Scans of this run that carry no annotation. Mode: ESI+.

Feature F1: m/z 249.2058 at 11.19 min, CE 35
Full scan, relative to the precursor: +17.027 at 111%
101.114 | 6; 115.110 | 31; 117.050 | 13; 173.077 | 100; 175.013 | 8; 205.055 | 4; 231.120 | 9

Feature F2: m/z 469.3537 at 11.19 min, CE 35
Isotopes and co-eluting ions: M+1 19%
340.363 | 18; 360.001 | 17; 380.705 | 18; 381.358 | 18; 395.826 | 20; 423.044 | 81; 424.184 | 26; 450.897 | 100; 452.976 | 18; 454.243 | 17

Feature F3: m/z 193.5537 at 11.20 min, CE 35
114.073 | 17; 117.147 | 12; 146.932 | 39; 149.053 | 100; 152.078 | 35; 175.034 | 39; 175.954 | 25; 177.026 | 58; 177.918 | 63; 179.034 | 8

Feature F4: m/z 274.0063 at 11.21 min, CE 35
191.085 | 41; 211.977 | 31; 217.153 | 33; 218.242 | 45; 227.935 | 29; 230.032 | 77; 232.957 | 34; 245.848 | 100; 256.248 | 88; 265.713 | 30

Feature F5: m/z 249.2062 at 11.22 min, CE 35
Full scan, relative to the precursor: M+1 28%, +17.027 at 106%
115.076 | 34; 117.038 | 9; 173.034 | 100; 174.858 | 9; 193.002 | 8; 202.995 | 10; 205.020 | 37; 221.044 | 15; 231.050 | 26; 232.926 | 16

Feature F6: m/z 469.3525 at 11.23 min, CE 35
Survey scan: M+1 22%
363.055 | 24; 409.201 | 27; 422.945 | 75; 423.878 | 52; 427.525 | 38; 428.268 | 52; 443.537 | 25; 446.810 | 31; 451.071 | 84; 454.008 | 100

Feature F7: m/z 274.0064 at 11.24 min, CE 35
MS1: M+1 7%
201.966 | 49; 203.170 | 38; 217.130 | 34; 221.116 | 44; 228.051 | 56; 232.062 | 27; 232.887 | 82; 246.086 | 100; 256.072 | 70; 258.728 | 29

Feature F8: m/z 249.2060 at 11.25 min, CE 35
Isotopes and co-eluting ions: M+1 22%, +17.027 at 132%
101.053 | 4; 115.094 | 33; 117.143 | 12; 173.090 | 100; 175.101 | 6; 205.117 | 5; 231.107 | 8

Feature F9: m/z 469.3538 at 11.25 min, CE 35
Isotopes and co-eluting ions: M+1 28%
363.002 | 29; 377.073 | 25; 394.160 | 23; 422.856 | 100; 423.771 | 37; 427.907 | 49; 446.763 | 38; 451.195 | 47; 453.004 | 29; 453.856 | 36

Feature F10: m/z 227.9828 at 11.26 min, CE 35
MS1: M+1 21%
88.088 | 5; 166.039 | 13; 182.090 | 15; 184.044 | 11; 186.954 | 100; 199.973 | 5; 205.028 | 41; 209.225 | 5; 210.130 | 16; 211.014 | 4

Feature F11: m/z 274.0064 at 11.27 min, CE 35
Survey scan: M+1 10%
175.111 | 16; 203.211 | 16; 228.106 | 77; 230.014 | 48; 231.151 | 43; 232.113 | 25; 233.060 | 100; 245.998 | 51; 246.888 | 19; 260.011 | 18

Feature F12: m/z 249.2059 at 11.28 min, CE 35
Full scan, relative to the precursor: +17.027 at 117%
86.089 | 3; 101.009 | 5; 115.042 | 31; 117.135 | 12; 173.052 | 100; 175.025 | 8; 205.048 | 7; 231.024 | 9; 233.077 | 4

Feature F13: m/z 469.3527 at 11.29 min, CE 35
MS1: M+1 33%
401.015 | 33; 422.929 | 100; 423.899 | 61; 427.951 | 41; 439.449 | 37; 442.085 | 32; 451.078 | 49; 452.240 | 34; 453.219 | 27; 459.867 | 32

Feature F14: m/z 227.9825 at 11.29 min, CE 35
116.130 | 4; 155.949 | 3; 166.062 | 8; 181.958 | 15; 184.148 | 14; 186.972 | 100; 199.777 | 4; 205.068 | 47; 210.081 | 13

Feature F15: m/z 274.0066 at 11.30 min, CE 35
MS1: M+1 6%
217.246 | 28; 228.143 | 21; 230.038 | 82; 232.954 | 100; 245.936 | 85; 251.146 | 27; 253.095 | 23; 256.120 | 72; 259.024 | 35; 265.116 | 28

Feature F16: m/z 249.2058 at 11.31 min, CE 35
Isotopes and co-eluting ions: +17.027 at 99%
86.098 | 11; 117.075 | 14; 173.214 | 100; 193.040 | 13; 203.142 | 15; 205.020 | 56; 221.079 | 17; 223.107 | 7; 231.080 | 28; 232.834 | 23

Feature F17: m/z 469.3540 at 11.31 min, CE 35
334.313 | 29; 378.845 | 22; 381.687 | 27; 408.956 | 19; 410.095 | 20; 423.005 | 100; 424.078 | 61; 427.872 | 54; 451.049 | 53; 453.077 | 54

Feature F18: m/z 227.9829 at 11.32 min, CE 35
165.977 | 11; 169.124 | 6; 182.072 | 14; 184.095 | 18; 187.017 | 53; 200.104 | 4; 205.078 | 100; 209.191 | 8; 210.124 | 12; 218.747 | 5

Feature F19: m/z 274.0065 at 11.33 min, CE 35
174.929 | 31; 217.215 | 33; 227.880 | 41; 229.893 | 100; 233.019 | 44; 236.063 | 30; 246.189 | 48; 247.070 | 25; 251.291 | 24; 256.059 | 58

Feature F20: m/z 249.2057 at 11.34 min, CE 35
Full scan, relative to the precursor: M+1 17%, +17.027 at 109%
101.121 | 8; 115.031 | 33; 117.128 | 11; 173.083 | 100; 175.031 | 7; 193.158 | 4; 202.958 | 4; 204.977 | 7; 230.980 | 9; 233.077 | 4

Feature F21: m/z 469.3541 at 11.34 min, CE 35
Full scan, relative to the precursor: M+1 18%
377.091 | 22; 393.958 | 21; 423.012 | 100; 424.055 | 42; 425.836 | 12; 427.812 | 11; 428.698 | 11; 450.920 | 31; 453.029 | 34; 453.887 | 34

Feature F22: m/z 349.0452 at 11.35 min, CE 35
136.105 | 12; 172.079 | 6; 232.072 | 23; 233.011 | 7; 302.094 | 14; 303.125 | 100; 304.025 | 26; 304.873 | 8; 307.830 | 10; 330.940 | 33

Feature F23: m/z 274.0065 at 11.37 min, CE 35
215.806 | 28; 228.010 | 42; 229.797 | 73; 232.058 | 32; 233.041 | 47; 245.945 | 100; 255.127 | 98; 256.219 | 93; 257.154 | 23; 258.869 | 51

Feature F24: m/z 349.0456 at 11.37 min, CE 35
229.198 | 5; 232.111 | 25; 233.068 | 11; 245.043 | 7; 302.238 | 9; 303.184 | 100; 304.137 | 8; 305.037 | 11; 307.990 | 11; 331.102 | 30

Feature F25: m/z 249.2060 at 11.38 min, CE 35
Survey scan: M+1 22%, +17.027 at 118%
101.111 | 5; 115.023 | 29; 117.114 | 16; 173.063 | 100; 175.077 | 9; 204.986 | 4; 230.975 | 9

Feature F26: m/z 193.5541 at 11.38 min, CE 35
117.019 | 16; 146.997 | 44; 148.959 | 100; 152.112 | 48; 165.125 | 23; 175.051 | 45; 176.127 | 29; 176.971 | 60; 177.946 | 96; 178.965 | 20

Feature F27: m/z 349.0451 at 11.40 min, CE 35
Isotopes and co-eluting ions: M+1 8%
232.109 | 64; 233.081 | 20; 244.750 | 14; 247.159 | 14; 302.061 | 12; 303.084 | 100; 304.037 | 32; 307.906 | 12; 330.959 | 46; 333.943 | 15

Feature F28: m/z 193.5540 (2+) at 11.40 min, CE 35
117.085 | 27; 147.044 | 46; 148.966 | 100; 151.997 | 58; 165.113 | 24; 175.065 | 69; 176.046 | 34; 177.087 | 88; 177.931 | 90; 179.007 | 24

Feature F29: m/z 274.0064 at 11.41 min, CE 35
168.127 | 25; 171.951 | 34; 179.914 | 25; 188.991 | 24; 208.167 | 34; 209.900 | 43; 228.028 | 44; 246.137 | 36; 255.197 | 100; 256.003 | 43

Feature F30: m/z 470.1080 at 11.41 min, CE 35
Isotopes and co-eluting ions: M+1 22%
276.053 | 11; 321.993 | 3; 335.839 | 5; 360.089 | 5; 378.088 | 19; 424.000 | 100

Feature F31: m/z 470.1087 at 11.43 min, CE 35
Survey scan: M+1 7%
275.993 | 11; 335.842 | 5; 360.091 | 4; 377.985 | 18; 423.982 | 100

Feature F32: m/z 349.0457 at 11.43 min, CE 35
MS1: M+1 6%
232.014 | 100; 232.997 | 22; 244.094 | 21; 247.041 | 35; 283.044 | 40; 300.953 | 26; 302.010 | 25; 303.073 | 96; 304.098 | 26; 331.026 | 66

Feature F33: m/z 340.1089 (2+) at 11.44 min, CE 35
145.123 | 15; 163.005 | 28; 208.830 | 11; 212.848 | 24; 235.537 | 45; 236.148 | 100; 296.028 | 7; 316.962 | 43; 425.100 | 31; 471.117 | 86

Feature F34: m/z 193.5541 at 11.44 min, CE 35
117.046 | 25; 147.018 | 67; 148.962 | 99; 152.009 | 56; 165.176 | 18; 175.072 | 100; 176.211 | 30; 177.068 | 89; 178.045 | 91; 179.065 | 22

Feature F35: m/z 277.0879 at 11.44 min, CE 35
187.096 | 22; 189.082 | 33; 199.105 | 22; 201.045 | 18; 211.098 | 59; 217.004 | 100; 230.950 | 31; 235.103 | 73; 253.880 | 19; 259.005 | 32

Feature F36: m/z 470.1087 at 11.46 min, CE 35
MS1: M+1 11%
276.015 | 10; 321.985 | 4; 335.927 | 4; 360.116 | 5; 378.110 | 20; 423.968 | 100

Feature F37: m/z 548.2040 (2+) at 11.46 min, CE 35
339.014 | 44; 399.936 | 70; 404.736 | 38; 407.323 | 37; 468.455 | 40; 474.101 | 44; 501.657 | 100; 502.314 | 52; 521.878 | 37; 536.012 | 75

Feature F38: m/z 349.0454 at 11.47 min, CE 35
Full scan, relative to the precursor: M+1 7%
172.127 | 23; 205.223 | 21; 231.957 | 100; 247.051 | 81; 283.007 | 68; 302.088 | 42; 303.075 | 91; 304.017 | 41; 313.059 | 20; 330.983 | 99

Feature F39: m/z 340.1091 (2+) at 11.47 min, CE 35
145.098 | 9; 162.992 | 21; 209.011 | 8; 212.972 | 20; 235.903 | 100; 295.970 | 5; 316.902 | 30; 425.048 | 27; 470.492 | 6; 471.190 | 49

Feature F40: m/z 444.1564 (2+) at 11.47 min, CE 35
236.005 | 5; 317.102 | 4; 339.882 | 100; 425.039 | 4; 471.124 | 8

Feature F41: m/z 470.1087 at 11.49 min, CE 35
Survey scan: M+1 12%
276.037 | 11; 321.977 | 3; 335.880 | 4; 360.113 | 6; 378.017 | 20; 423.987 | 100

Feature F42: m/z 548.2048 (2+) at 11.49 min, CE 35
400.152 | 39; 451.725 | 34; 461.432 | 31; 499.440 | 34; 502.050 | 100; 530.665 | 33; 535.782 | 53; 583.337 | 46; 614.883 | 41; 622.628 | 68

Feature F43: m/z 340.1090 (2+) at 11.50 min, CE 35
145.111 | 9; 162.924 | 19; 208.896 | 9; 212.819 | 19; 235.809 | 100; 295.943 | 7; 316.886 | 28; 425.012 | 23; 470.579 | 11; 471.223 | 49

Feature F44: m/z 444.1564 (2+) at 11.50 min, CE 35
235.940 | 6; 339.942 | 100; 425.066 | 3; 471.064 | 8

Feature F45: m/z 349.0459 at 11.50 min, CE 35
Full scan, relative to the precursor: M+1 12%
137.167 | 19; 231.967 | 76; 246.944 | 70; 261.255 | 17; 283.121 | 43; 302.238 | 61; 303.077 | 70; 303.942 | 41; 304.984 | 21; 330.932 | 100

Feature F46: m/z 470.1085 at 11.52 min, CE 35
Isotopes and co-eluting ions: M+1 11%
276.097 | 10; 322.051 | 3; 335.852 | 5; 360.092 | 5; 378.010 | 18; 424.020 | 100

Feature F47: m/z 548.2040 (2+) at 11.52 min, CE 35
399.070 | 33; 409.889 | 29; 455.622 | 30; 473.778 | 44; 501.209 | 42; 501.992 | 100; 522.415 | 25; 530.338 | 44; 536.394 | 24; 537.055 | 28

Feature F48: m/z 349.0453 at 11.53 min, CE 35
201.161 | 17; 232.014 | 72; 247.151 | 75; 283.103 | 33; 289.043 | 18; 302.201 | 42; 303.086 | 100; 303.927 | 21; 330.342 | 18; 331.049 | 54

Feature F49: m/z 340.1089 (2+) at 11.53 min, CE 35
145.088 | 11; 162.927 | 17; 208.991 | 6; 212.830 | 18; 235.853 | 100; 295.871 | 6; 316.926 | 27; 424.937 | 24; 470.411 | 6; 471.048 | 46

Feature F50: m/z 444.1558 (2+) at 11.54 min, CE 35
235.997 | 8; 339.860 | 100; 402.075 | 6; 403.039 | 3; 471.096 | 4

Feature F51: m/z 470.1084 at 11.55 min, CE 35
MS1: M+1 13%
276.011 | 10; 335.841 | 4; 360.014 | 5; 377.951 | 21; 423.986 | 100

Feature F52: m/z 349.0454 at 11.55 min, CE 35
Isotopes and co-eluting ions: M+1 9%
227.938 | 11; 232.006 | 41; 246.965 | 14; 302.068 | 21; 303.102 | 100; 304.028 | 25; 304.989 | 18; 308.068 | 13; 331.212 | 30; 334.057 | 14

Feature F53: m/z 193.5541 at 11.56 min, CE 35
114.066 | 17; 147.037 | 47; 149.031 | 100; 150.064 | 13; 151.921 | 52; 175.027 | 39; 176.031 | 30; 177.048 | 92; 177.999 | 73; 178.926 | 17

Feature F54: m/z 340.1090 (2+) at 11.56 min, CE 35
145.159 | 10; 163.055 | 19; 208.897 | 9; 212.865 | 17; 235.922 | 100; 295.886 | 6; 316.952 | 29; 324.981 | 6; 424.980 | 25; 471.047 | 58

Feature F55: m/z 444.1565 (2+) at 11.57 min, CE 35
339.790 | 100; 356.054 | 6; 402.239 | 11; 403.074 | 7; 412.049 | 7; 420.185 | 4; 425.263 | 34; 426.283 | 7; 428.922 | 14; 471.143 | 4

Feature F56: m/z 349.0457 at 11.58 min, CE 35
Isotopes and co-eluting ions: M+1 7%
136.173 | 8; 232.039 | 47; 232.996 | 10; 261.136 | 8; 303.225 | 100; 304.093 | 24; 305.081 | 13; 330.906 | 36; 332.952 | 9; 334.079 | 8

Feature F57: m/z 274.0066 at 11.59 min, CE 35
167.979 | 15; 210.099 | 13; 228.026 | 13; 229.764 | 39; 232.859 | 20; 246.148 | 22; 252.088 | 16; 256.006 | 100; 259.028 | 16; 264.906 | 12

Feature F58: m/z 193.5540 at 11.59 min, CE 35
114.039 | 19; 146.892 | 43; 149.059 | 100; 152.004 | 37; 165.057 | 14; 174.984 | 42; 176.063 | 41; 176.930 | 89; 177.882 | 76; 178.925 | 11

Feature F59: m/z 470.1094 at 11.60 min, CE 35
276.076 | 11; 321.957 | 4; 335.920 | 4; 360.045 | 5; 378.081 | 19; 423.981 | 100

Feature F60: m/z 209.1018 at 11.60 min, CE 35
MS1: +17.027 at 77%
153.156 | 6; 181.174 | 6; 191.045 | 55; 192.019 | 49; 192.981 | 100; 194.941 | 5

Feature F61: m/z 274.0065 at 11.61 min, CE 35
149.147 | 27; 201.095 | 39; 210.171 | 21; 217.222 | 24; 228.059 | 62; 230.134 | 50; 232.184 | 21; 232.979 | 22; 255.188 | 55; 256.163 | 100

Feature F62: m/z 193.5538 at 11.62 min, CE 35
117.127 | 9; 147.054 | 54; 149.128 | 100; 151.993 | 31; 165.096 | 16; 175.005 | 40; 176.132 | 22; 176.981 | 54; 178.016 | 58; 178.935 | 12

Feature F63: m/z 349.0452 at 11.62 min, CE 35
135.999 | 5; 231.984 | 29; 232.996 | 11; 301.933 | 10; 303.113 | 100; 303.983 | 21; 307.885 | 12; 330.916 | 34; 333.007 | 9; 334.065 | 5

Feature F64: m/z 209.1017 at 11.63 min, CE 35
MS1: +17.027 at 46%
153.179 | 4; 163.108 | 4; 181.078 | 4; 191.029 | 64; 191.998 | 62; 193.001 | 100; 194.188 | 4; 195.126 | 4

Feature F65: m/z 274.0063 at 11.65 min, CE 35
201.242 | 30; 202.034 | 31; 203.253 | 32; 229.949 | 52; 233.030 | 100; 246.096 | 42; 255.222 | 96; 256.035 | 76; 256.993 | 38; 259.093 | 43

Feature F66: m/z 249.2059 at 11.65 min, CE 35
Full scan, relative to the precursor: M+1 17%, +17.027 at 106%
100.993 | 6; 115.091 | 29; 117.128 | 16; 173.044 | 100; 175.167 | 7; 205.101 | 8; 231.007 | 12; 232.925 | 8

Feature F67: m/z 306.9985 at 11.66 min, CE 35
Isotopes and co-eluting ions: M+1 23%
217.132 | 9; 261.091 | 11; 265.942 | 100; 288.953 | 5

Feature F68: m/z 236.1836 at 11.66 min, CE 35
151.089 | 7; 166.204 | 100; 221.165 | 3

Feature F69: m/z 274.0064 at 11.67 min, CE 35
212.009 | 19; 217.173 | 27; 228.116 | 44; 230.086 | 24; 231.097 | 19; 232.979 | 100; 246.065 | 32; 255.190 | 30; 256.245 | 75; 268.164 | 14

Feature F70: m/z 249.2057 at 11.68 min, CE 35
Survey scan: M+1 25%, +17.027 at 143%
115.049 | 30; 117.081 | 16; 173.073 | 100; 174.952 | 11; 193.069 | 8; 204.961 | 18; 220.902 | 7; 223.183 | 6; 230.950 | 18; 232.993 | 14

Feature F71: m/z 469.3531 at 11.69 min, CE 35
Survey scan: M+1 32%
335.086 | 23; 352.954 | 30; 379.063 | 32; 422.894 | 62; 428.264 | 24; 441.761 | 34; 450.987 | 100; 451.994 | 27; 453.073 | 34; 453.959 | 28

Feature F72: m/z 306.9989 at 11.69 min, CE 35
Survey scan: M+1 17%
217.080 | 6; 261.040 | 5; 265.845 | 100; 289.031 | 5

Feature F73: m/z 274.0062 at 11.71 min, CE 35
227.967 | 42; 230.115 | 27; 232.090 | 14; 233.000 | 100; 247.958 | 10; 250.948 | 10; 255.314 | 17; 256.129 | 63; 264.272 | 16; 265.211 | 10

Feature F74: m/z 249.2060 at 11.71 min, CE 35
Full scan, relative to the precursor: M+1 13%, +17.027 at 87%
101.089 | 8; 115.058 | 31; 116.987 | 15; 173.037 | 100; 175.063 | 8; 205.089 | 5; 220.849 | 3; 231.032 | 8

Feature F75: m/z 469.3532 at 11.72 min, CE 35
335.083 | 49; 336.048 | 18; 413.372 | 24; 423.153 | 71; 424.268 | 29; 440.991 | 18; 442.070 | 21; 450.847 | 100; 453.121 | 34; 454.054 | 33

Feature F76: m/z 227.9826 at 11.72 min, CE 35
166.027 | 10; 182.087 | 12; 184.043 | 5; 186.976 | 100; 205.005 | 8; 210.172 | 11; 211.112 | 4; 212.063 | 3

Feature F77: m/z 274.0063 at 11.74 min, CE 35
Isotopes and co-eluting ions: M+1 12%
162.912 | 30; 210.016 | 24; 228.041 | 36; 229.048 | 23; 230.082 | 54; 231.081 | 22; 232.956 | 100; 246.016 | 52; 256.188 | 47; 258.977 | 28

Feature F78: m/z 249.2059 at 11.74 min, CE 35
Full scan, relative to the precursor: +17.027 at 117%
101.025 | 8; 115.082 | 32; 117.091 | 15; 173.040 | 100; 175.053 | 8; 230.940 | 7; 232.955 | 4

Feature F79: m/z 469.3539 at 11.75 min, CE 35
376.413 | 37; 381.887 | 47; 422.913 | 100; 423.803 | 39; 425.343 | 29; 428.078 | 100; 450.908 | 93; 451.807 | 31; 454.159 | 45; 460.933 | 31

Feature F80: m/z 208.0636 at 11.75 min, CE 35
190.225 | 22; 191.035 | 100

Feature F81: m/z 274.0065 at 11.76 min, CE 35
163.193 | 19; 227.985 | 57; 230.099 | 55; 232.845 | 100; 246.281 | 56; 248.063 | 31; 255.250 | 64; 256.065 | 96; 257.074 | 18; 259.128 | 23

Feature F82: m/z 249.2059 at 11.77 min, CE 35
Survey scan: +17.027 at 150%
115.122 | 32; 117.119 | 12; 173.040 | 100; 175.038 | 17; 203.138 | 13; 205.057 | 28; 220.926 | 6; 223.036 | 4; 231.006 | 27; 233.088 | 17

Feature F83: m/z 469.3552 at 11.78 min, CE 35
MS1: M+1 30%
331.067 | 56; 335.059 | 57; 377.023 | 90; 383.185 | 40; 423.063 | 92; 424.021 | 65; 427.972 | 62; 433.127 | 30; 450.991 | 100; 452.976 | 92

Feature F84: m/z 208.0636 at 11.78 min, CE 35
190.183 | 17; 191.042 | 100

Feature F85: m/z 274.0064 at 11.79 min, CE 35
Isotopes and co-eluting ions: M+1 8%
161.205 | 32; 217.235 | 35; 228.114 | 29; 229.971 | 48; 233.055 | 100; 246.194 | 36; 253.065 | 21; 255.297 | 45; 256.214 | 73; 258.920 | 38

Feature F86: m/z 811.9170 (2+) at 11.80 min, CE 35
666.228 | 12; 680.244 | 43; 681.037 | 20; 722.963 | 16; 736.793 | 100; 737.410 | 29; 788.366 | 16; 789.137 | 12; 793.595 | 11; 1165.595 | 20

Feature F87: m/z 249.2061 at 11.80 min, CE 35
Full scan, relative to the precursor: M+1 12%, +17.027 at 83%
115.086 | 31; 117.102 | 15; 173.079 | 100; 175.029 | 8; 205.092 | 5; 231.027 | 9; 233.102 | 5

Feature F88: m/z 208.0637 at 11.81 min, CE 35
190.244 | 21; 191.043 | 100

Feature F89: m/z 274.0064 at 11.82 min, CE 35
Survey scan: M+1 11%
189.221 | 20; 202.254 | 15; 212.040 | 14; 228.198 | 40; 229.992 | 35; 232.867 | 100; 233.830 | 12; 256.260 | 50; 259.188 | 16; 260.223 | 15

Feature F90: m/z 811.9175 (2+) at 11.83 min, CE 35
666.228 | 13; 680.258 | 48; 681.015 | 21; 723.004 | 17; 736.796 | 100; 737.523 | 42; 788.575 | 24; 793.702 | 11; 802.139 | 9; 1165.530 | 21

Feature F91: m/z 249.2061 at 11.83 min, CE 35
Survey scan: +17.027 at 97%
86.099 | 6; 101.125 | 5; 115.081 | 27; 117.074 | 12; 173.021 | 100; 174.890 | 4; 204.899 | 12; 221.001 | 8; 231.107 | 12; 233.070 | 14

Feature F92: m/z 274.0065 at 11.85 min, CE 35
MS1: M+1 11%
168.026 | 19; 176.218 | 20; 210.197 | 23; 228.061 | 33; 229.839 | 59; 232.181 | 23; 232.902 | 100; 245.903 | 41; 255.256 | 43; 256.251 | 95

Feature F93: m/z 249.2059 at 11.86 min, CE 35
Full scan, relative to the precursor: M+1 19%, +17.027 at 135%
86.102 | 10; 114.905 | 32; 117.109 | 14; 173.111 | 100; 203.110 | 16; 204.948 | 47; 220.791 | 18; 223.011 | 11; 231.071 | 39; 233.041 | 22

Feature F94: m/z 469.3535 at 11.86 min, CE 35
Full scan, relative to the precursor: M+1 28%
319.113 | 33; 383.244 | 32; 409.183 | 32; 422.815 | 100; 427.176 | 35; 441.154 | 30; 450.739 | 78; 452.297 | 99; 453.104 | 64; 453.968 | 44

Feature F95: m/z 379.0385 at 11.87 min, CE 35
309.913 | 30; 310.907 | 100

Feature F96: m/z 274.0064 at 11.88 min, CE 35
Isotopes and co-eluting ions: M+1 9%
176.127 | 22; 203.244 | 26; 228.017 | 37; 230.004 | 34; 232.903 | 100; 246.134 | 34; 255.319 | 35; 256.234 | 56; 258.921 | 41; 265.231 | 28

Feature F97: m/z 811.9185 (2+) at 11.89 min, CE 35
666.276 | 13; 680.199 | 52; 680.971 | 16; 723.176 | 17; 736.791 | 100; 737.514 | 40; 788.528 | 27; 793.592 | 10; 1164.638 | 10; 1165.579 | 17

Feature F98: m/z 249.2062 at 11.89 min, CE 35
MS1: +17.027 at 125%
101.128 | 6; 115.148 | 23; 117.085 | 13; 173.014 | 100; 175.095 | 7; 205.052 | 7; 231.079 | 8

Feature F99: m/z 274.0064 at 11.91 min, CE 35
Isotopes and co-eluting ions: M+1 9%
176.170 | 22; 202.173 | 22; 228.061 | 24; 229.938 | 33; 232.941 | 100; 256.142 | 59; 256.987 | 25; 259.064 | 40; 265.222 | 41; 268.291 | 35

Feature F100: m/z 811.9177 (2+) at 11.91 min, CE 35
666.434 | 14; 680.260 | 44; 681.068 | 20; 723.132 | 14; 736.782 | 100; 737.562 | 46; 788.518 | 25; 793.684 | 11; 802.194 | 9; 1165.536 | 19

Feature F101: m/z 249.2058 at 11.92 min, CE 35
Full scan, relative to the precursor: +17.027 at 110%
101.077 | 5; 114.951 | 30; 117.096 | 11; 173.035 | 100; 175.091 | 6; 193.165 | 5; 205.005 | 9; 230.960 | 10; 232.988 | 5

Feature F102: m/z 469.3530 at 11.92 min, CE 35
377.353 | 32; 380.957 | 48; 422.900 | 92; 423.804 | 36; 427.264 | 30; 428.018 | 36; 451.019 | 100; 452.236 | 76; 453.199 | 49; 453.960 | 51

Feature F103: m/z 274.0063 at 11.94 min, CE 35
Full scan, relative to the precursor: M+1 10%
176.085 | 50; 228.027 | 17; 230.201 | 35; 232.969 | 95; 242.031 | 23; 246.201 | 15; 255.247 | 26; 256.203 | 100; 259.079 | 22; 265.183 | 29

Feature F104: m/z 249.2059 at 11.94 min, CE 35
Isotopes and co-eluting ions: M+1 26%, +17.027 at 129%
86.120 | 4; 101.012 | 9; 115.005 | 36; 117.013 | 14; 173.070 | 100; 175.140 | 9; 205.052 | 9; 220.986 | 4; 230.924 | 9; 233.037 | 9

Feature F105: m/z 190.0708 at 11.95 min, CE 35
144.031 | 14; 145.972 | 5; 148.055 | 5; 148.879 | 6; 162.080 | 17; 168.982 | 17; 171.940 | 100; 173.226 | 10; 174.978 | 49; 177.886 | 9

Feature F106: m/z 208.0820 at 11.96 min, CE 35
190.076 | 15; 191.112 | 100

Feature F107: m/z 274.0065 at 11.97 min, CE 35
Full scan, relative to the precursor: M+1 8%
176.124 | 26; 204.152 | 13; 228.055 | 11; 229.990 | 12; 232.953 | 100; 233.935 | 12; 246.092 | 18; 251.954 | 15; 255.968 | 76; 258.931 | 16

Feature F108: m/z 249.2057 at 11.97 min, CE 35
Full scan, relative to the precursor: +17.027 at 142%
101.078 | 6; 117.088 | 14; 173.028 | 100; 175.102 | 7; 193.242 | 4; 204.992 | 11; 221.120 | 4; 231.044 | 10; 233.055 | 9

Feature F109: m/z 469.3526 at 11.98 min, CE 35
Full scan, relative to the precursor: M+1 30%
326.400 | 29; 422.998 | 46; 424.136 | 33; 425.034 | 34; 427.999 | 43; 442.226 | 30; 450.862 | 100; 451.990 | 31; 453.093 | 66; 453.840 | 27

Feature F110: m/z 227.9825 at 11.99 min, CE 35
88.065 | 6; 130.174 | 4; 155.941 | 7; 181.924 | 15; 183.837 | 7; 186.905 | 100; 199.781 | 4; 205.003 | 6; 210.068 | 16; 211.081 | 6

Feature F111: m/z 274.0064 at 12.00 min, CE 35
184.151 | 14; 210.060 | 20; 227.979 | 22; 230.079 | 41; 232.291 | 29; 233.016 | 66; 233.844 | 14; 255.278 | 45; 256.155 | 100; 258.827 | 17

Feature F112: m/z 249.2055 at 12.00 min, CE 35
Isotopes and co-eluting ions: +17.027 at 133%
101.120 | 6; 115.071 | 37; 117.048 | 14; 173.045 | 100; 175.122 | 11; 205.137 | 11; 221.115 | 4; 231.138 | 9; 232.940 | 8

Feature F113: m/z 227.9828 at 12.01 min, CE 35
112.094 | 6; 166.113 | 10; 182.035 | 20; 184.039 | 6; 187.055 | 100; 191.191 | 6; 199.860 | 9; 204.824 | 11; 210.171 | 16; 211.057 | 7

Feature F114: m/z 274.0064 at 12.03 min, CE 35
109.145 | 15; 176.031 | 32; 202.251 | 13; 203.164 | 16; 228.174 | 24; 233.010 | 100; 246.149 | 26; 256.188 | 76; 259.038 | 25; 265.180 | 27

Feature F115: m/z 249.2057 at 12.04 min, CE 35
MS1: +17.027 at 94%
115.017 | 30; 117.128 | 12; 173.081 | 100; 175.098 | 7; 205.046 | 8; 220.994 | 4; 231.044 | 12; 233.006 | 7

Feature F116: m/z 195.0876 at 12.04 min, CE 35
138.081 | 100; 177.014 | 10

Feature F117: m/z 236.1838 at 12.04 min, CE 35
151.146 | 9; 166.144 | 100; 218.160 | 4; 221.063 | 3

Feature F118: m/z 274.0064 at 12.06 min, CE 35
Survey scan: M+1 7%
148.154 | 8; 176.027 | 19; 228.068 | 17; 231.050 | 16; 232.982 | 100; 246.048 | 26; 250.844 | 12; 256.102 | 20; 258.993 | 9; 265.172 | 38

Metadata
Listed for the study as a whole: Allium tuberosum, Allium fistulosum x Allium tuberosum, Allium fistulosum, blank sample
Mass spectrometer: LTQ-FT (Thermo Fisher Scientific)
Sample: tissue: leaf; cultivar: Nissatonegi; organism: Allium fistulosum
Title: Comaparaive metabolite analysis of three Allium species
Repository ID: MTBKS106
